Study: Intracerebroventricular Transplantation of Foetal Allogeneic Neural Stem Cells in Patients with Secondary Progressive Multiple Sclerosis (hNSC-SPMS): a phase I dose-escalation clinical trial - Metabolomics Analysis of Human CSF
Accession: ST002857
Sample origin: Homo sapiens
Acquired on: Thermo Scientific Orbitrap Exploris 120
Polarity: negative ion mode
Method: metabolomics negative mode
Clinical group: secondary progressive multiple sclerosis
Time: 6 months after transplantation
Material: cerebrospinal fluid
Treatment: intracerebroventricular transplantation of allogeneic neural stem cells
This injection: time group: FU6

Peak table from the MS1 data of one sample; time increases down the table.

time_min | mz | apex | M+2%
2.40 | 112.9993 | 1.5e5 | -
2.40 | 339.1999 | 9.3e5 | -
2.40 | 857.0918 | 5.8e5 | -
2.40 | 473.3851 | 5.0e5 | -
2.40 | 587.3393 | 5.0e5 | -
2.40 | 779.5171 | 3.2e5 | -
2.40 | 469.2925 | 2.4e5 | -
2.40 | 146.9660 | 2.0e5 | -
2.40 | 426.1883 | 1.6e5 | -
2.40 | 506.0517 | 1.2e5 | -
2.41 | 407.2569 | 1.4e6 | -
2.41 | 417.2855 | 2.5e5 | -
2.41 | 302.0050 | 1.2e6 | -
2.41 | 92.0216 | 6.1e5 | -
2.41 | 523.1163 | 1.5e6 | -
2.41 | 445.0846 | 1.2e6 | -
2.41 | 549.2899 | 2.1e5 | -
2.42 | 167.0397 | 6.9e5 | -
2.42 | 527.0204 | 4.6e5 | -
2.42 | 611.3288 | 2.4e5 | -
2.42 | 411.2694 | 1.9e5 | -
2.42 | 539.0934 | 1.5e6 | -
2.42 | 662.0556 | 1.0e6 | 23
2.42 | 531.0464 | 9.3e5 | -
2.42 | 74.9908 | 9.2e5 | -
2.42 | 317.0723 | 7.3e5 | -
2.42 | 305.9637 | 7.0e5 | -
2.42 | 232.9247 | 4.7e5 | -
2.42 | 593.3732 | 4.2e5 | -
2.42 | 653.0859 | 4.2e5 | -
2.42 | 443.0628 | 4.1e5 | -
2.42 | 93.0013 | 3.3e5 | -
2.42 | 821.1166 | 2.9e5 | -
2.42 | 701.5941 | 2.5e5 | -
2.42 | 173.0251 | 2.1e5 | -
2.43 | 387.0608 | 8.2e5 | -
2.43 | 649.0893 | 5.3e5 | -
2.43 | 574.0909 | 4.9e5 | -
2.43 | 583.0289 | 4.2e5 | -
2.43 | 299.0988 | 3.8e5 | -
2.43 | 321.0627 | 3.8e5 | -
2.43 | 727.1786 | 2.8e5 | -
2.43 | 603.1071 | 2.0e5 | -
2.43 | 112.9550 | 1.8e5 | -
2.43 | 147.9589 | 1.7e5 | -
2.43 | 224.8035 | 1.4e5 | -
2.43 | 743.1936 | 1.3e6 | 54
2.43 | 388.0961 | 9.4e5 | -
2.43 | 781.0946 | 5.4e5 | -
2.43 | 782.0955 | 5.2e5 | -
2.43 | 783.0924 | 4.8e5 | -
2.43 | 726.1783 | 3.7e5 | -
2.43 | 611.3835 | 3.5e5 | -
2.43 | 655.0681 | 3.5e5 | -
2.43 | 465.3074 | 3.4e5 | -
2.43 | 656.0688 | 2.6e5 | -
2.43 | 612.3862 | 2.5e5 | -
2.43 | 535.4127 | 1.3e5 | -
2.44 | 505.0515 | 6.9e5 | -
2.44 | 785.0538 | 3.3e5 | 83
2.44 | 93.0207 | 2.9e5 | -
2.44 | 224.0317 | 1.3e6 | -
2.44 | 250.1448 | 1.0e6 | -
2.44 | 92.0216 | 9.1e5 | -
2.44 | 745.1182 | 7.4e5 | -
2.44 | 242.0561 | 6.8e5 | -
2.44 | 300.0257 | 6.1e5 | -
2.44 | 275.0545 | 3.8e5 | -
2.44 | 243.0533 | 3.1e5 | -
2.44 | 441.2630 | 2.6e5 | -
2.44 | 446.2418 | 2.3e5 | -
2.44 | 640.0308 | 2.3e5 | -
2.44 | 534.3545 | 2.1e5 | -
2.44 | 419.1516 | 1.0e5 | -
2.45 | 315.0580 | 1.4e6 | -
2.45 | 445.3535 | 1.3e6 | -
2.45 | 298.0509 | 8.4e5 | -
2.45 | 241.0390 | 7.4e5 | -
2.45 | 301.0233 | 3.5e5 | -
2.45 | 317.0548 | 2.4e5 | -
2.45 | 160.0378 | 2.3e5 | -
2.45 | 573.0910 | 1.5e6 | -
2.45 | 731.0667 | 1.0e6 | 60
2.45 | 581.1041 | 8.6e5 | -
2.45 | 421.3090 | 6.1e5 | -
2.45 | 859.0909 | 4.7e5 | 39
2.45 | 537.1145 | 2.5e5 | -
2.45 | 485.0378 | 2.4e5 | -
2.45 | 954.1235 | 2.3e5 | -
2.45 | 293.1793 | 1.5e5 | -
2.45 | 462.1165 | 1.2e5 | -
2.46 | 228.9661 | 5.3e5 | -
2.46 | 483.0407 | 4.1e5 | -
2.46 | 524.1169 | 2.4e5 | -
2.46 | 158.8709 | 1.2e5 | -
2.46 | 443.2593 | 9.4e4 | -
2.46 | 433.0665 | 1.1e6 | -
2.46 | 523.0621 | 1.1e6 | 26
2.46 | 445.0848 | 5.2e5 | -
2.46 | 302.0051 | 4.4e5 | -
2.46 | 503.0656 | 4.2e5 | -
2.46 | 303.0027 | 4.1e5 | -
2.46 | 509.1008 | 3.1e5 | -
2.46 | 858.0937 | 3.0e5 | -
2.46 | 409.2541 | 5.3e5 | -
2.46 | 417.2856 | 3.6e5 | -
2.46 | 114.9493 | 1.3e5 | -
2.46 | 167.0200 | 1.1e5 | -
2.46 | 179.0350 | 9.4e4 | -
2.47 | 529.4659 | 1.4e6 | -
2.47 | 607.4434 | 5.5e5 | -
2.47 | 299.2592 | 5.0e5 | -
2.47 | 281.1734 | 4.5e5 | -
2.47 | 888.6242 | 3.8e5 | -
2.47 | 633.0576 | 3.2e5 | -
2.47 | 673.5625 | 3.0e5 | -
2.47 | 136.8917 | 2.8e5 | -
2.47 | 216.8538 | 2.7e5 | -
2.47 | 433.0121 | 2.5e5 | -
2.47 | 156.9447 | 1.9e5 | -
2.47 | 598.0813 | 1.8e5 | -
2.47 | 389.0766 | 1.5e5 | -
2.47 | 179.0562 | 1.2e5 | -
2.47 | 660.0767 | 7.9e4 | -
2.48 | 65.0145 | 4.7e5 | -
2.48 | 669.2984 | 1.1e5 | -
2.48 | 215.0328 | 1.0e5 | -
2.48 | 571.1118 | 9.7e4 | -
2.48 | 279.1636 | 8.8e4 | -
2.48 | 507.0489 | 8.8e4 | -
2.48 | 433.1027 | 1.5e6 | 15
2.48 | 659.0271 | 4.7e5 | 35
2.48 | 523.1164 | 3.6e5 | -
2.48 | 431.0328 | 2.6e5 | -
2.48 | 307.1944 | 2.2e5 | -
2.48 | 430.1029 | 2.1e5 | -
2.48 | 785.0538 | 2.0e5 | -
2.48 | 786.0540 | 1.8e5 | -
2.48 | 121.0295 | 1.0e5 | -
2.48 | 201.9574 | 9.1e4 | -
2.49 | 136.8632 | 6.7e5 | -
2.49 | 317.0546 | 4.1e5 | -
2.49 | 316.0567 | 3.8e5 | -
2.49 | 367.2154 | 2.5e5 | -
2.49 | 787.0510 | 1.9e5 | -
2.49 | 248.5817 | 1.6e5 | -
2.49 | 115.0401 | 1.4e5 | -
2.49 | 945.1828 | 1.1e5 | -
2.49 | 282.9953 | 9.3e4 | -
2.49 | 277.0333 | 7.4e4 | -
2.49 | 427.0672 | 7.9e5 | -
2.49 | 357.0683 | 2.7e5 | -
2.49 | 329.2882 | 1.9e5 | -
2.49 | 236.0963 | 1.8e5 | -
2.49 | 342.1777 | 1.5e5 | -
2.49 | 221.8006 | 1.4e5 | -
2.49 | 509.0100 | 9.0e4 | -
2.49 | 155.8742 | 8.7e4 | -
2.49 | 701.5396 | 8.4e4 | -
2.50 | 450.0929 | 6.6e5 | 21
2.50 | 375.0246 | 3.9e5 | 24
2.50 | 371.0658 | 3.7e5 | -
2.50 | 379.0504 | 2.1e5 | -
2.50 | 775.2016 | 2.1e5 | 52
2.50 | 463.1130 | 2.1e5 | -
2.50 | 377.3000 | 1.3e5 | -
2.50 | 340.2033 | 1.2e5 | -
2.50 | 157.1235 | 1.1e5 | -
2.50 | 94.9251 | 1.1e5 | -
2.50 | 118.0159 | 1.1e5 | -
2.50 | 563.2484 | 1.1e5 | -
2.50 | 471.2637 | 9.5e4 | -
2.50 | 443.2595 | 9.5e4 | -
2.50 | 944.1849 | 8.9e4 | -
2.50 | 284.2676 | 8.5e4 | -
2.50 | 266.1513 | 7.8e4 | -
2.50 | 367.2218 | 7.7e4 | -
2.50 | 225.7959 | 7.4e4 | -
2.50 | 143.0714 | 6.8e4 | -
2.50 | 357.0138 | 1.0e6 | -
2.50 | 445.0847 | 7.4e5 | -
2.50 | 351.2028 | 4.9e5 | -
2.50 | 579.1248 | 4.8e5 | 27
2.50 | 271.2279 | 3.2e5 | -
2.50 | 672.1495 | 2.8e5 | 35
2.50 | 226.0073 | 2.7e5 | -
2.50 | 358.0127 | 2.6e5 | -
2.50 | 451.0571 | 2.4e5 | -
2.50 | 275.0364 | 1.7e5 | -
2.50 | 127.8973 | 1.6e5 | -
2.50 | 101.0244 | 1.5e5 | -
2.50 | 269.2123 | 1.5e5 | -
2.50 | 161.9136 | 1.3e5 | -
2.50 | 551.3628 | 1.3e5 | -
2.50 | 535.1346 | 1.3e5 | -
2.50 | 933.1288 | 1.2e5 | -
2.50 | 403.3248 | 1.2e5 | -
2.50 | 526.2030 | 1.1e5 | -
2.50 | 653.4591 | 1.1e5 | -
2.50 | 174.8872 | 1.0e5 | -
